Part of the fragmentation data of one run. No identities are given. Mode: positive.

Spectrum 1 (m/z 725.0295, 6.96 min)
725.035 = 51
723.284 = 8
716.514 = 17
714.548 = 10
685.439 = 8
665.448 = 10
664.455 = 60
663.456 = 100
609.393 = 15
608.400 = 10
607.396 = 25
552.335 = 12
551.331 = 26
495.270 = 44
469.127 = 10
439.203 = 7
375.836 = 7
357.708 = 9
301.216 = 12
269.250 = 13
261.138 = 8
244.180 = 9
243.176 = 15
231.190 = 16
214.150 = 13
185.132 = 11
173.150 = 29
115.108 = 20

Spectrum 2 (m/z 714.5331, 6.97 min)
711.545 = 6
601.431 = 6
487.326 = 8
429.285 = 13
427.302 = 6
371.244 = 9
301.216 = 17
291.218 = 9
289.236 = 6
273.194 = 7
272.696 = 9
272.197 = 25
269.723 = 9
244.165 = 6
243.175 = 53
233.175 = 26
231.194 = 21
214.155 = 100
185.133 = 64
175.131 = 19
173.152 = 97
117.087 = 23
116.113 = 8
115.108 = 68
115.068 = 8
101.091 = 16
99.080 = 6
81.025 = 35

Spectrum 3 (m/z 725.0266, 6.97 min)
725.033 = 100
680.469 = 9
665.458 = 13
664.460 = 46
663.453 = 92
608.389 = 18
607.395 = 37
552.338 = 10
551.331 = 20
496.269 = 12
495.264 = 19
429.280 = 10
397.283 = 10
384.139 = 9
301.216 = 11
272.191 = 13
269.247 = 17
243.177 = 16
233.168 = 10
231.196 = 24
214.154 = 13
185.132 = 20
175.135 = 21
173.153 = 13
117.086 = 15
115.110 = 19
101.091 = 9
81.026 = 10

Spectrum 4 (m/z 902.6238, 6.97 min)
902.623 = 100
900.705 = 2
900.641 = 5
900.579 = 1
900.140 = 7
899.136 = 1
898.726 = 1
853.576 = 2
796.556 = 1
795.552 = 1
737.487 = 1
679.460 = 2
621.426 = 3
564.377 = 1
563.380 = 3
506.332 = 1
505.358 = 1
505.307 = 1
449.305 = 1
447.301 = 1
377.822 = 1
353.220 = 1
283.259 = 6
244.166 = 2
215.137 = 1
183.106 = 1
117.087 = 1
87.036 = 2

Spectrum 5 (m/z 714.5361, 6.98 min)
429.277 = 6
371.239 = 11
369.265 = 10
330.238 = 6
301.719 = 12
301.218 = 22
289.238 = 19
272.699 = 8
272.198 = 35
251.185 = 6
249.206 = 6
244.176 = 6
243.176 = 51
233.176 = 18
232.196 = 12
231.194 = 25
214.154 = 100
185.133 = 45
175.132 = 16
174.153 = 11
173.152 = 92
159.138 = 5
117.087 = 35
116.110 = 13
115.108 = 68
101.092 = 7
99.077 = 6
81.025 = 26

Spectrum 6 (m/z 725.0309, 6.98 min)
725.029 = 92
717.020 = 16
665.462 = 24
664.457 = 56
663.454 = 100
608.393 = 31
607.391 = 44
552.337 = 17
551.328 = 46
505.391 = 11
495.267 = 43
439.202 = 15
329.853 = 15
327.078 = 16
309.261 = 12
301.219 = 12
289.237 = 16
269.246 = 12
243.179 = 35
214.159 = 20
185.133 = 26
174.156 = 14
173.152 = 57
155.110 = 13
146.112 = 11
115.108 = 28

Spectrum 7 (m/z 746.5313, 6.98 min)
621.413 = 22
563.371 = 25
447.294 = 38
301.213 = 33
291.210 = 27
269.717 = 32
262.195 = 19
244.164 = 28
243.173 = 31
234.176 = 18
233.176 = 82
215.159 = 26
214.151 = 51
204.153 = 24
195.149 = 46
175.132 = 100
173.150 = 42
166.125 = 30
159.137 = 31
157.120 = 65
137.105 = 60
117.087 = 82
115.109 = 60
115.070 = 43
108.081 = 57
101.092 = 68
99.076 = 44
81.027 = 29

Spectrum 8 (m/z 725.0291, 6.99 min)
725.032 = 100
717.022 = 10
714.542 = 7
685.427 = 10
664.454 = 47
663.449 = 83
609.386 = 8
608.402 = 9
607.395 = 27
552.340 = 8
551.329 = 15
495.259 = 12
439.210 = 8
313.200 = 7
301.719 = 12
301.220 = 15
243.171 = 17
233.175 = 11
231.199 = 8
214.154 = 42
175.128 = 13
173.153 = 31
117.085 = 12
115.109 = 16
81.025 = 8

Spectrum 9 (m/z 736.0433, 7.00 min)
734.494 = 26
733.995 = 58
733.563 = 11
733.498 = 45
733.017 = 46
732.511 = 54
657.337 = 10
655.359 = 12
590.425 = 10
387.077 = 10
365.146 = 13
319.178 = 22
300.210 = 11
292.205 = 11
291.214 = 33
271.184 = 11
233.174 = 38
231.195 = 43
224.109 = 13
204.152 = 10
203.164 = 19
175.132 = 100
173.147 = 40
118.091 = 11
117.086 = 60
115.108 = 67
115.071 = 25
99.077 = 15

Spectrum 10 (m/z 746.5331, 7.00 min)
563.383 = 21
505.325 = 24
417.298 = 21
408.305 = 19
347.281 = 30
301.217 = 21
291.214 = 28
289.238 = 22
272.193 = 33
244.166 = 27
243.173 = 46
234.178 = 19
233.175 = 70
231.196 = 30
214.158 = 26
186.122 = 21
175.132 = 98
174.157 = 24
173.153 = 100
166.124 = 22
157.121 = 66
137.104 = 54
117.085 = 62
115.107 = 74
115.072 = 33
108.081 = 51
101.091 = 38
99.076 = 24

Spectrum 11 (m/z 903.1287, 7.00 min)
903.125 = 100
901.146 = 6
901.087 = 3
900.656 = 4
900.139 = 6
899.513 = 2
898.480 = 2
891.649 = 2
807.076 = 2
738.497 = 2
737.500 = 3
735.485 = 3
679.474 = 4
563.372 = 2
505.338 = 3
422.329 = 1
338.105 = 2
283.262 = 11
264.187 = 2
244.170 = 2
233.176 = 2
231.089 = 1
215.160 = 3
200.125 = 2
186.124 = 3
117.090 = 5
99.074 = 2
89.054 = 3

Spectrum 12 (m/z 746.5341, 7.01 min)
505.325 = 21
429.286 = 23
407.304 = 21
309.279 = 21
295.267 = 22
291.215 = 59
272.208 = 19
243.174 = 47
233.170 = 57
231.202 = 25
214.148 = 19
206.130 = 22
204.152 = 27
195.147 = 54
186.119 = 36
177.112 = 21
175.133 = 97
173.151 = 97
166.125 = 63
137.104 = 48
117.086 = 100
115.110 = 90
115.072 = 39
108.082 = 51
101.092 = 45
87.035 = 25
83.080 = 20
81.027 = 40

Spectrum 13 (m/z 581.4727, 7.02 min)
581.478 = 100
579.661 = 8
579.499 = 16
579.342 = 16
578.660 = 24
578.392 = 8
570.959 = 7
435.108 = 9
411.359 = 37
401.315 = 8
377.152 = 7
373.179 = 7
341.105 = 10
338.106 = 9
337.104 = 15
328.116 = 11
310.288 = 8
281.293 = 7
279.055 = 7
269.197 = 13
191.177 = 9
181.043 = 9
153.060 = 8
142.997 = 8
133.098 = 8
123.111 = 7
115.071 = 8
87.039 = 7

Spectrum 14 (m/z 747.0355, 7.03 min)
737.510 = 33
716.515 = 22
563.383 = 23
447.286 = 30
331.229 = 22
291.225 = 32
272.199 = 38
243.176 = 43
233.174 = 72
231.193 = 34
224.168 = 21
215.139 = 21
206.143 = 31
204.151 = 26
196.140 = 21
195.802 = 60
175.130 = 85
173.153 = 57
166.122 = 22
157.122 = 38
137.103 = 37
117.088 = 88
115.106 = 100
115.076 = 41
108.080 = 56
99.075 = 28
87.036 = 24
81.027 = 23

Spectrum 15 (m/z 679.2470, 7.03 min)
677.500 = 2
677.456 = 3
603.472 = 2
422.151 = 2
367.145 = 6
366.141 = 21
365.136 = 100
338.106 = 10
337.106 = 33
336.298 = 2
233.179 = 3
173.150 = 3

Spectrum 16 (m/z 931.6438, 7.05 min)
931.639 = 100
929.928 = 7
929.648 = 18
929.518 = 9
929.169 = 14
928.654 = 17
927.701 = 11
853.596 = 7
846.577 = 7
763.550 = 7
643.411 = 7
592.411 = 7
503.313 = 8
369.286 = 7
362.768 = 7
311.290 = 9
310.285 = 11
309.280 = 41
278.176 = 7
240.233 = 11
235.154 = 6
227.097 = 7
133.065 = 6
124.080 = 9
99.079 = 10
97.060 = 7
89.053 = 9
87.041 = 6

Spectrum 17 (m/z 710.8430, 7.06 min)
708.586 = 19
708.274 = 4
707.583 = 26
707.494 = 9
706.461 = 4
691.444 = 5
600.443 = 5
591.383 = 5
539.423 = 6
430.276 = 5
409.138 = 4
366.142 = 20
365.137 = 100
345.147 = 4
301.227 = 10
233.172 = 4
231.193 = 10
227.200 = 9
195.148 = 7
175.131 = 9
173.151 = 13
157.110 = 7
137.100 = 7
117.088 = 5
115.108 = 5
99.112 = 4
99.076 = 8
76.065 = 4

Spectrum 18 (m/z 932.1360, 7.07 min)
932.143 = 100
930.635 = 59
930.138 = 15
929.677 = 16
929.576 = 5
929.143 = 31
929.061 = 9
928.639 = 25
927.699 = 6
866.685 = 5
853.932 = 4
739.495 = 5
709.218 = 5
532.904 = 5
389.291 = 4
389.254 = 8
387.206 = 5
337.106 = 5
310.281 = 12
310.117 = 5
309.279 = 23
303.267 = 6
283.261 = 5
267.182 = 6
233.176 = 9
221.125 = 4
186.124 = 16
161.111 = 4

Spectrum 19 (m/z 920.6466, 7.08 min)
918.633 = 20
918.128 = 18
917.622 = 73
917.117 = 100
916.622 = 48
795.559 = 20
738.509 = 18
735.484 = 18
621.430 = 25
447.300 = 27
331.230 = 37
302.210 = 44
301.197 = 22
291.219 = 21
273.186 = 51
272.185 = 22
264.182 = 24
244.167 = 48
243.154 = 25
233.173 = 23
215.145 = 58
214.137 = 23
186.120 = 21
175.130 = 31
157.119 = 35
117.086 = 61
115.070 = 31
99.074 = 28

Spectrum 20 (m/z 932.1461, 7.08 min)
932.144 = 100
930.636 = 18
930.463 = 4
930.178 = 6
930.132 = 6
929.653 = 13
929.148 = 12
928.636 = 20
927.670 = 5
853.554 = 4
796.581 = 3
795.540 = 3
737.507 = 5
681.400 = 3
677.509 = 3
621.423 = 9
536.601 = 3
505.340 = 4
389.258 = 3
353.215 = 3
318.169 = 4
310.280 = 4
309.277 = 21
289.201 = 3
233.181 = 4
177.111 = 5
99.075 = 3
87.039 = 5

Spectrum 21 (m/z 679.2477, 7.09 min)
367.139 = 3
366.140 = 34
365.136 = 100
338.105 = 10
337.103 = 50
337.062 = 3
283.265 = 2
261.142 = 3
175.130 = 4

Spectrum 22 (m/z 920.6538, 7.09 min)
918.131 = 27
917.616 = 55
917.125 = 100
916.620 = 77
911.639 = 19
853.583 = 18
737.495 = 32
679.461 = 17
619.404 = 17
563.384 = 30
447.307 = 19
389.241 = 18
331.233 = 34
322.229 = 18
309.274 = 21
302.208 = 31
273.189 = 23
272.181 = 19
264.178 = 23
244.165 = 55
233.173 = 26
215.146 = 26
186.121 = 42
185.110 = 18
175.128 = 30
157.102 = 19
117.088 = 37
101.091 = 17

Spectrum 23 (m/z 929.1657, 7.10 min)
926.149 = 25
909.630 = 22
887.100 = 19
854.571 = 24
803.018 = 24
797.060 = 23
796.548 = 22
737.497 = 41
621.409 = 25
603.429 = 27
563.378 = 21
505.331 = 31
503.312 = 22
418.295 = 23
360.745 = 23
309.276 = 100
309.197 = 19
285.698 = 27
273.187 = 56
262.191 = 19
235.081 = 21
159.133 = 19
157.105 = 49
133.085 = 19
117.090 = 20
101.094 = 19
99.075 = 23
91.059 = 29

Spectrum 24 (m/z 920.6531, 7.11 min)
917.616 = 64
917.120 = 99
916.620 = 88
911.615 = 29
795.541 = 66
737.495 = 40
679.464 = 51
621.416 = 57
563.397 = 36
505.334 = 70
447.296 = 40
418.289 = 38
389.258 = 31
331.229 = 28
302.209 = 79
293.197 = 29
273.191 = 98
272.180 = 36
244.163 = 47
235.156 = 31
233.174 = 75
215.142 = 100
186.122 = 34
175.130 = 41
157.121 = 57
117.088 = 52
101.089 = 34
99.075 = 36

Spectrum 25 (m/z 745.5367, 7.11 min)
745.530 = 17
541.391 = 13
349.269 = 12
337.907 = 12
291.221 = 19
283.256 = 13
272.708 = 17
269.250 = 14
262.195 = 28
253.193 = 12
243.172 = 33
233.164 = 15
232.194 = 15
214.157 = 29
195.141 = 16
185.134 = 15
176.134 = 13
175.133 = 79
173.152 = 45
166.128 = 33
157.124 = 17
137.105 = 33
117.088 = 100
115.106 = 27
115.070 = 35
108.082 = 30
101.094 = 28
99.072 = 13

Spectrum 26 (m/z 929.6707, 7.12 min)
929.664 = 100
928.160 = 27
927.706 = 28
927.172 = 20
926.656 = 30
926.144 = 18
925.684 = 13
920.640 = 17
911.622 = 18
795.553 = 22
737.506 = 21
679.469 = 24
622.478 = 15
585.245 = 13
563.383 = 20
505.341 = 15
429.281 = 12
418.789 = 12
309.272 = 21
283.263 = 15
233.171 = 20
186.125 = 24
177.104 = 15
175.126 = 14
157.091 = 15
155.098 = 12
117.087 = 18
99.075 = 32

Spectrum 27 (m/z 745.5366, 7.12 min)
743.011 = 10
429.292 = 11
301.219 = 16
291.218 = 22
272.194 = 16
244.168 = 13
243.176 = 40
234.179 = 15
233.172 = 32
224.173 = 12
214.139 = 17
204.150 = 12
195.803 = 10
195.142 = 14
185.121 = 10
176.128 = 11
175.131 = 86
173.152 = 61
166.126 = 29
159.134 = 14
157.114 = 15
137.105 = 33
117.087 = 100
115.107 = 26
115.073 = 23
108.081 = 30
101.092 = 12
99.074 = 24

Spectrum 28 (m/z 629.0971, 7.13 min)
629.090 = 100
627.537 = 7
627.470 = 6
627.314 = 10
627.095 = 14
626.759 = 6
624.633 = 6
559.620 = 6
425.219 = 6
408.258 = 6
379.234 = 6
373.041 = 6
331.203 = 6
328.176 = 12
318.193 = 8
313.203 = 6
297.053 = 6
257.024 = 6
241.033 = 8
233.168 = 6
223.147 = 6
206.135 = 7
182.062 = 6
167.075 = 6
157.123 = 6
117.083 = 7
108.082 = 9
87.039 = 9

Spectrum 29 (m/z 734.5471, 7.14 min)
733.023 = 14
705.352 = 12
505.326 = 12
465.320 = 10
434.804 = 11
426.285 = 10
407.297 = 20
355.094 = 12
349.249 = 13
314.995 = 12
312.313 = 25
300.254 = 14
295.261 = 20
295.076 = 11
293.324 = 11
233.173 = 56
232.192 = 11
232.123 = 11
178.111 = 14
176.137 = 13
175.130 = 54
174.154 = 18
173.152 = 58
166.126 = 17
150.066 = 11
117.088 = 93
115.106 = 100
101.086 = 10

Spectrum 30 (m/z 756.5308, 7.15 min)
756.530 = 100
754.546 = 12
754.052 = 8
753.615 = 1
753.332 = 2
679.458 = 1
641.442 = 2
554.873 = 2
525.352 = 2
496.335 = 1
495.320 = 2
467.311 = 2
445.233 = 2
409.267 = 3
401.283 = 1
389.255 = 2
371.245 = 2
301.713 = 1
295.260 = 1
289.242 = 2
272.201 = 1
247.832 = 1
243.172 = 3
214.158 = 3
173.151 = 4
157.118 = 2
117.087 = 2
115.115 = 3

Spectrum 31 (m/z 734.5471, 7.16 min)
732.018 = 8
465.342 = 10
410.271 = 9
359.196 = 10
349.255 = 10
311.297 = 14
309.083 = 7
292.218 = 10
291.215 = 32
290.154 = 11
233.172 = 44
232.188 = 8
231.197 = 19
206.069 = 7
195.145 = 8
179.112 = 8
175.127 = 19
174.151 = 13
173.152 = 100
159.133 = 11
157.115 = 9
145.116 = 9
117.087 = 85
115.109 = 79
102.098 = 7
101.093 = 14
87.039 = 15
87.023 = 8

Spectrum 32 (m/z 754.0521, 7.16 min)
752.495 = 82
751.594 = 41
751.533 = 62
738.157 = 26
698.466 = 28
680.468 = 30
447.289 = 35
438.285 = 36
437.280 = 26
409.271 = 38
380.247 = 43
369.758 = 31
360.267 = 33
305.875 = 41
302.208 = 44
301.718 = 36
284.873 = 29
233.174 = 67
175.130 = 51
173.151 = 60
117.087 = 100
115.105 = 46
115.072 = 31
108.081 = 35
101.088 = 32
82.028 = 26

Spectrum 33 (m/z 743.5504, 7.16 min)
741.574 = 21
487.323 = 11
387.268 = 11
367.275 = 12
349.254 = 12
301.217 = 31
291.219 = 13
289.236 = 15
272.198 = 46
243.174 = 50
233.172 = 42
232.193 = 13
231.195 = 27
214.154 = 74
185.134 = 44
175.132 = 58
173.153 = 100
166.126 = 12
157.123 = 16
137.104 = 33
118.092 = 17
117.088 = 83
115.107 = 73
115.074 = 15
108.082 = 29
101.092 = 22
99.075 = 18
81.026 = 20

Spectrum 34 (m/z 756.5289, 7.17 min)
756.529 = 100
754.556 = 13
754.048 = 16
679.461 = 2
525.351 = 2
496.340 = 1
438.296 = 3
389.235 = 1
380.253 = 2
305.891 = 1
301.216 = 2
291.210 = 1
272.196 = 2
244.164 = 3
243.179 = 2
233.173 = 2
231.198 = 2
215.139 = 1
214.162 = 1
185.133 = 2
175.132 = 2
173.153 = 4
157.122 = 2
133.083 = 1
117.087 = 2
115.069 = 1
101.092 = 1
81.024 = 2

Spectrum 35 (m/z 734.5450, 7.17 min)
731.475 = 7
731.145 = 6
465.340 = 7
444.052 = 5
433.305 = 6
421.241 = 8
407.292 = 6
364.256 = 6
349.252 = 9
295.265 = 6
291.215 = 14
233.176 = 40
176.132 = 13
175.130 = 56
174.155 = 13
173.152 = 66
166.123 = 7
159.133 = 7
157.119 = 6
135.101 = 6
118.089 = 5
117.088 = 100
116.110 = 9
115.108 = 59
115.074 = 7
114.897 = 6
108.082 = 7
101.091 = 10

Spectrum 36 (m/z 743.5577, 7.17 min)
742.014 = 10
741.576 = 17
561.385 = 12
487.324 = 14
429.291 = 25
371.243 = 10
347.279 = 10
309.280 = 13
309.219 = 13
301.220 = 14
291.216 = 16
289.240 = 13
272.699 = 14
272.196 = 19
243.176 = 59
233.174 = 27
231.198 = 30
214.152 = 100
185.132 = 72
175.130 = 62
174.156 = 17
173.153 = 90
166.125 = 10
137.104 = 19
117.088 = 38
115.108 = 68
108.083 = 11
101.093 = 30

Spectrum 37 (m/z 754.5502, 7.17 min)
754.553 = 100
752.010 = 13
746.021 = 12
612.922 = 13
597.465 = 11
554.365 = 30
506.351 = 11
502.180 = 11
496.325 = 21
467.304 = 14
305.871 = 14
301.721 = 15
291.223 = 15
244.169 = 21
233.172 = 22
231.196 = 20
228.813 = 14
214.151 = 25
186.121 = 16
185.133 = 39
173.153 = 40
173.117 = 10
157.121 = 18
133.086 = 10
117.086 = 30
81.027 = 14

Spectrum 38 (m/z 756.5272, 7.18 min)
756.529 = 100
754.552 = 10
754.050 = 18
661.447 = 1
621.437 = 1
525.850 = 1
496.336 = 1
447.290 = 1
409.273 = 1
389.261 = 1
359.260 = 1
320.240 = 1
301.724 = 2
301.219 = 3
289.241 = 1
272.703 = 2
272.193 = 4
267.175 = 1
244.168 = 2
243.173 = 2
233.176 = 1
231.195 = 1
214.154 = 2
206.137 = 1
175.128 = 1
173.151 = 2
157.117 = 1
99.076 = 1

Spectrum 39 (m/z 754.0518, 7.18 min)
754.049 = 100
751.528 = 26
746.043 = 27
715.776 = 16
622.426 = 30
583.892 = 20
581.961 = 15
497.355 = 18
467.330 = 19
447.298 = 18
438.286 = 19
381.239 = 15
357.099 = 17
337.103 = 21
330.742 = 28
330.232 = 21
325.214 = 26
272.701 = 24
272.186 = 21
262.252 = 18
243.176 = 25
175.128 = 45
173.155 = 40
137.101 = 40
117.088 = 43
115.111 = 19
108.080 = 27
81.023 = 17

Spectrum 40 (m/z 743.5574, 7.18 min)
675.468 = 11
659.465 = 9
485.336 = 11
446.316 = 9
429.281 = 14
427.309 = 13
369.258 = 16
349.269 = 11
347.280 = 9
301.718 = 9
301.220 = 18
291.220 = 12
272.697 = 19
272.197 = 9
249.206 = 9
243.175 = 42
233.174 = 28
232.191 = 10
231.196 = 42
214.154 = 78
185.133 = 54
175.130 = 41
173.152 = 100
173.114 = 13
166.123 = 14
117.087 = 41
115.107 = 52
81.025 = 32

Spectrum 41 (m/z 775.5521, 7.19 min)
773.530 = 11
772.602 = 14
771.585 = 14
746.060 = 11
737.497 = 11
465.351 = 13
429.278 = 10
369.256 = 10
359.258 = 14
302.203 = 11
301.211 = 12
291.195 = 11
272.196 = 16
269.717 = 19
244.174 = 11
243.175 = 38
233.170 = 12
231.177 = 11
227.127 = 10
214.154 = 29
185.132 = 20
175.133 = 25
174.112 = 10
173.150 = 100
117.087 = 24
115.107 = 29
101.091 = 15
81.027 = 16

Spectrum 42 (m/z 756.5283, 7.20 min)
756.529 = 100
754.554 = 11
754.048 = 13
737.480 = 1
721.082 = 1
505.332 = 1
485.162 = 1
445.229 = 1
438.293 = 1
409.763 = 1
400.264 = 1
389.252 = 1
301.219 = 1
295.263 = 1
272.198 = 1
267.179 = 1
243.178 = 4
233.176 = 2
231.194 = 1
214.153 = 4
185.128 = 2
175.127 = 1
173.151 = 3
117.088 = 2
115.106 = 2
115.074 = 1
87.039 = 1
81.025 = 1

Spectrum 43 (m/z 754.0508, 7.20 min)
754.057 = 100
752.499 = 12
752.081 = 8
751.574 = 17
746.048 = 10
679.469 = 12
467.312 = 9
438.280 = 10
429.286 = 17
380.242 = 14
325.239 = 10
291.218 = 11
273.197 = 10
272.199 = 10
251.184 = 8
243.175 = 17
233.175 = 14
214.151 = 13
195.145 = 8
175.128 = 9
173.155 = 31
157.108 = 13
137.105 = 15
117.086 = 10
115.113 = 15
108.080 = 10
101.094 = 8
81.024 = 10

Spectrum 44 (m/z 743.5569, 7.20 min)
740.569 = 10
719.489 = 10
371.240 = 18
369.265 = 9
330.239 = 13
301.222 = 30
289.241 = 19
272.194 = 27
269.719 = 11
262.195 = 9
243.174 = 57
234.175 = 11
233.173 = 47
231.193 = 36
214.154 = 100
185.132 = 44
176.135 = 10
175.131 = 27
174.153 = 15
173.153 = 82
159.138 = 11
157.120 = 9
137.103 = 17
117.088 = 32
116.110 = 11
115.108 = 64
101.093 = 30
81.025 = 20

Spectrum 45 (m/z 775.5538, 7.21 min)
775.549 = 19
772.605 = 22
771.605 = 14
745.554 = 15
674.571 = 12
603.422 = 14
554.891 = 12
365.140 = 13
328.266 = 14
301.219 = 22
286.185 = 11
273.192 = 20
272.199 = 15
269.720 = 16
266.154 = 15
249.202 = 12
243.177 = 28
233.175 = 36
231.195 = 32
214.156 = 58
185.143 = 36
175.143 = 17
174.147 = 16
173.150 = 100
166.126 = 21
117.086 = 26
115.150 = 13
115.107 = 92

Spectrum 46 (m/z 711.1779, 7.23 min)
709.510 = 12
708.507 = 11
707.477 = 21
679.461 = 11
629.781 = 10
621.418 = 12
506.259 = 10
505.329 = 24
487.320 = 14
447.287 = 27
395.164 = 10
389.254 = 16
366.142 = 30
365.138 = 100
299.736 = 11
293.204 = 12
289.197 = 14
279.192 = 13
248.091 = 14
233.171 = 23
217.106 = 11
215.141 = 10
175.133 = 27
170.101 = 13
137.105 = 35
117.084 = 31
108.081 = 16
99.076 = 15

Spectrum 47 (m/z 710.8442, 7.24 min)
707.580 = 13
622.404 = 10
616.462 = 7
367.138 = 7
366.138 = 48
365.137 = 100
356.944 = 7
311.891 = 6
279.194 = 9
273.191 = 12
259.847 = 9
244.165 = 14
233.172 = 19
215.145 = 20
196.137 = 7
195.804 = 10
195.149 = 22
185.116 = 11
175.124 = 15
166.127 = 40
157.101 = 7
137.106 = 10
117.089 = 10
115.072 = 13
108.083 = 16
101.090 = 7
99.076 = 20
81.025 = 10

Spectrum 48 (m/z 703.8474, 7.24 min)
702.337 = 6
701.480 = 8
701.415 = 10
511.290 = 6
483.341 = 8
366.145 = 15
365.138 = 100
365.102 = 6
358.153 = 7
337.112 = 7
309.277 = 7
291.213 = 12
269.245 = 7
234.176 = 7
233.178 = 26
211.006 = 8
204.150 = 9
177.108 = 8
175.131 = 30
167.130 = 9
166.125 = 10
137.105 = 15
118.086 = 6
117.086 = 39
115.047 = 6
108.083 = 19
101.095 = 7
87.037 = 10

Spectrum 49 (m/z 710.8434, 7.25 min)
707.480 = 11
621.418 = 11
551.502 = 11
389.244 = 9
366.140 = 25
365.133 = 100
337.112 = 9
314.204 = 12
277.247 = 9
273.180 = 9
264.183 = 9
234.830 = 9
233.176 = 10
224.172 = 9
215.145 = 30
195.808 = 13
195.146 = 19
177.127 = 11
175.128 = 24
167.135 = 11
166.125 = 31
157.121 = 16
137.098 = 10
117.088 = 16
115.074 = 17
108.082 = 30
101.096 = 13
87.040 = 20

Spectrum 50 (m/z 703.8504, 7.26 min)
702.006 = 9
701.498 = 11
658.478 = 7
599.442 = 8
591.375 = 7
483.349 = 8
367.274 = 9
366.129 = 11
365.136 = 100
350.274 = 8
307.264 = 9
295.263 = 11
291.217 = 27
283.062 = 7
279.227 = 9
234.182 = 9
233.174 = 18
208.072 = 7
195.148 = 7
175.131 = 39
166.126 = 10
157.119 = 16
117.087 = 51
115.074 = 20
108.080 = 20
101.096 = 7
99.074 = 11
97.059 = 7

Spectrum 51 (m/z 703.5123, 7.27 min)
701.559 = 10
701.435 = 8
587.324 = 7
523.400 = 6
506.808 = 7
425.322 = 7
415.270 = 10
376.012 = 8
367.267 = 7
365.135 = 100
351.237 = 8
328.293 = 6
262.203 = 8
233.174 = 41
216.085 = 8
195.147 = 15
188.105 = 8
175.130 = 69
173.115 = 6
166.123 = 15
159.139 = 15
137.104 = 23
117.087 = 68
115.070 = 18
108.083 = 32
101.089 = 27
99.072 = 12
87.038 = 24

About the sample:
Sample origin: Homo sapiens
Mass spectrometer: maXis
Sample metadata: clinical group: healthy; material: skin
Title: DrugMetabolism
Repository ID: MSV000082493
